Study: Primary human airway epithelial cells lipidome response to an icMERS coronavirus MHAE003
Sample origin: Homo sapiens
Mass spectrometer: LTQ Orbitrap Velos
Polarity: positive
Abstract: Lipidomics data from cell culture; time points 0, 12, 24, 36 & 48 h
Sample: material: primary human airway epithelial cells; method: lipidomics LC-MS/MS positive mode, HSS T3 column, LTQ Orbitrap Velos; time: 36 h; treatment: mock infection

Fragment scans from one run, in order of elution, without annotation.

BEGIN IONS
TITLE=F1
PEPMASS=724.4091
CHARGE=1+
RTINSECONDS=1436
309.297 13
311.330 14
495.235 16
506.278 13
512.734 20
547.487 18
622.672 13
625.828 25
626.634 20
635.449 14
637.473 74
638.414 20
639.572 19
661.362 17
665.750 19
666.705 24
667.577 13
674.615 23
675.595 100
677.667 16
679.617 14
689.363 40
690.618 74
692.634 23
701.618 15
705.770 38
706.699 84
707.563 26
END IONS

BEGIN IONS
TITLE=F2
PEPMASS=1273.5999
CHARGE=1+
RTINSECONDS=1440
469.144 4
525.332 16
581.345 44
637.408 100
END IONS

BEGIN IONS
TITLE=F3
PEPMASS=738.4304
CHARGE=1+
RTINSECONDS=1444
283.249 39
284.276 29
544.556 7
561.725 5
623.428 6
625.646 5
626.622 5
636.491 6
637.431 100
638.448 32
639.418 79
640.370 7
652.015 7
659.574 6
675.663 5
677.773 5
678.814 6
679.772 6
680.814 10
689.549 13
692.671 6
693.676 11
694.672 4
704.684 16
706.532 8
720.413 44
721.602 32
729.593 10
END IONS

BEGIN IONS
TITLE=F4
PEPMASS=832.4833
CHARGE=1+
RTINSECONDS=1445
195.037 87
196.139 100
210.237 16
211.221 10
281.126 19
309.319 19
355.152 71
415.499 9
500.051 7
503.327 23
620.550 8
647.768 29
659.418 28
660.544 14
682.212 9
692.757 10
719.631 26
720.651 29
758.856 8
771.587 10
772.559 15
776.503 13
783.156 12
791.787 9
796.677 17
800.305 12
814.667 84
815.667 22
END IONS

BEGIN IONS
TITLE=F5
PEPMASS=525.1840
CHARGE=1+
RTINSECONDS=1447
239.298 8
413.337 10
469.380 100
470.093 69
END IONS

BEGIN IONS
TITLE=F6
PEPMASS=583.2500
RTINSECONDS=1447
147.117 12
148.120 8
239.047 11
240.050 7
295.109 4
296.113 4
337.024 49
338.027 36
339.028 11
393.086 42
394.090 54
395.092 16
469.117 10
470.121 27
471.123 10
525.180 14
526.184 100
527.186 43
583.249 53
END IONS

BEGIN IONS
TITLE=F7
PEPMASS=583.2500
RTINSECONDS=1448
470.470 7
525.756 44
526.444 100
527.158 61
END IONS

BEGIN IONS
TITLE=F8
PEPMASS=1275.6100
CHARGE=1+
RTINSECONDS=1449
469.291 4
525.210 15
526.247 16
527.294 9
581.345 28
582.299 43
583.362 25
637.398 73
638.411 100
639.389 65
END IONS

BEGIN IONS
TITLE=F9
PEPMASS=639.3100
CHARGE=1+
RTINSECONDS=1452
393.085 4
394.089 8
395.092 6
526.183 13
527.186 29
582.246 22
583.249 100
639.312 15
END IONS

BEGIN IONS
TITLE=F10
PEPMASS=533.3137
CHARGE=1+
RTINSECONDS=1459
377.444 12
378.402 11
391.407 5
392.418 31
403.410 4
419.369 18
420.363 100
421.316 23
473.524 4
475.479 4
477.423 4
514.601 4
515.491 32
516.618 4
END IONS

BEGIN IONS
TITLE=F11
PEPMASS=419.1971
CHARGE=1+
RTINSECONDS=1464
345.138 21
363.123 100
363.737 5
401.234 93
END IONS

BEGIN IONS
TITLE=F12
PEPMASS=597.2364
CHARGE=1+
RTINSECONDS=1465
147.117 4
205.158 5
239.046 3
255.042 3
337.024 3
353.018 28
393.086 5
409.081 29
485.112 21
511.371 8
512.375 26
513.377 4
541.174 91
597.237 100
END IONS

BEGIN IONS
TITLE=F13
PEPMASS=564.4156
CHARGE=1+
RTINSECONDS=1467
480.415 100
481.376 4
508.422 42
546.401 4
END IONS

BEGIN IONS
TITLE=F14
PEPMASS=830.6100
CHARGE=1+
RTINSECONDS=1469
309.266 24
310.272 25
311.295 12
813.043 12
813.695 100
END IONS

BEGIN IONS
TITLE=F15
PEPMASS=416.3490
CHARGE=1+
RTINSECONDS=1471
191.160 4
212.201 6
257.251 3
272.324 5
283.312 4
284.312 4
297.314 10
310.356 7
311.359 4
328.342 5
329.269 5
342.356 5
343.389 4
353.367 9
357.329 7
358.365 5
359.398 7
360.336 20
361.191 5
370.339 16
371.366 11
380.343 15
381.397 11
384.396 5
388.313 5
397.355 18
398.380 100
399.331 54
END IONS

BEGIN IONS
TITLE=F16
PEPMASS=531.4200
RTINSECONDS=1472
265.240 3
377.350 12
419.365 100
513.486 7
516.463 5
END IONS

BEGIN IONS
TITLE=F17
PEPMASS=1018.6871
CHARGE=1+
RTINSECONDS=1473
103.039 62
213.148 4
255.231 14
309.278 100
END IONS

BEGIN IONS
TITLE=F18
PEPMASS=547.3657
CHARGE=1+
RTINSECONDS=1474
104.107 73
105.110 12
146.982 17
341.305 4
342.308 6
363.287 4
460.390 8
487.279 43
488.282 100
502.399 4
END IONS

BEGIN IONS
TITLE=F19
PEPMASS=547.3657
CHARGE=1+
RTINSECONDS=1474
363.298 4
434.492 3
460.491 52
487.394 100
488.364 67
489.448 7
490.516 7
491.441 6
502.578 9
511.592 6
512.592 3
528.488 5
529.518 37
530.471 9
END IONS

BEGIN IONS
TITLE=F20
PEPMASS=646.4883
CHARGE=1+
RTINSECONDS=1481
422.389 9
475.508 9
492.465 7
534.462 100
535.137 6
541.560 10
574.559 3
599.617 19
631.587 19
END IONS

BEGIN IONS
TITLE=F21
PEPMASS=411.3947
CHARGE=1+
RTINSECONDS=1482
99.083 20
123.041 3
149.119 4
155.102 10
211.094 4
217.119 8
221.178 6
271.249 4
281.329 3
285.276 4
289.326 5
293.301 5
297.373 4
299.220 3
309.276 4
323.393 4
327.310 3
337.402 7
354.338 4
355.272 38
365.353 8
366.407 7
369.367 9
379.449 3
383.458 4
393.379 100
394.380 14
411.397 48
END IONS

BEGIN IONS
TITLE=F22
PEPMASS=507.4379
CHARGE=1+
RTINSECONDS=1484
283.189 30
395.337 100
489.477 4
END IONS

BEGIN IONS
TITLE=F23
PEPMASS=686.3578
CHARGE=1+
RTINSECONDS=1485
171.152 4
199.124 7
227.273 8
255.284 6
357.075 3
429.136 10
430.172 8
431.159 14
545.703 5
546.456 9
571.540 6
574.516 4
627.530 4
628.637 4
654.582 4
668.680 16
669.534 100
678.047 18
END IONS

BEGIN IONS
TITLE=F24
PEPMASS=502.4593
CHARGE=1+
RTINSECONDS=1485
140.079 6
251.264 4
363.351 46
389.411 8
390.395 100
391.325 14
484.466 12
485.394 13
END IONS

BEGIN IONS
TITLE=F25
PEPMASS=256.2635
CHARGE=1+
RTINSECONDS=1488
57.024 20
88.113 100
102.027 38
116.059 41
125.032 9
128.120 27
130.038 22
144.141 17
164.123 7
168.197 24
169.216 9
181.184 11
191.190 14
196.002 73
END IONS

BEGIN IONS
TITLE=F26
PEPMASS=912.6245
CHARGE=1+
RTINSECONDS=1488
227.195 100
227.847 11
309.300 16
310.311 4
359.419 3
487.417 4
894.505 4
895.746 60
END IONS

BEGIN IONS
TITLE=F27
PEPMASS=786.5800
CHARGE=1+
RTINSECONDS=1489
117.054 3
133.086 19
134.089 6
184.073 91
283.263 7
309.279 98
310.282 100
311.285 48
END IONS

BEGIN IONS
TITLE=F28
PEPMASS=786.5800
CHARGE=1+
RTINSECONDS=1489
184.029 4
309.307 28
310.279 31
311.271 13
767.881 3
768.795 48
769.652 100
770.373 4
END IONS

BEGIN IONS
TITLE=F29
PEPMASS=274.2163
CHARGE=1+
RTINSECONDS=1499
100.126 5
147.156 7
149.145 9
150.144 7
163.032 7
175.075 4
178.140 11
186.116 4
189.180 10
190.221 7
197.128 4
199.169 5
200.101 6
201.108 8
203.248 6
204.154 18
211.193 5
214.199 20
215.214 9
218.229 43
228.110 6
229.160 7
231.289 5
232.115 13
239.194 5
256.300 49
257.115 100
259.019 5
END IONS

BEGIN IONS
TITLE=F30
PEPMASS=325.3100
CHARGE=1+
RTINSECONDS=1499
95.085 80
97.101 66
99.080 21
109.101 100
111.117 43
121.101 31
123.117 96
125.095 13
125.132 29
135.117 26
137.132 61
139.111 15
141.127 15
149.059 22
149.133 17
151.148 37
163.148 28
165.164 34
169.158 16
177.164 19
179.179 23
183.173 13
191.179 15
205.194 21
209.190 15
225.219 15
289.288 23
307.299 60
END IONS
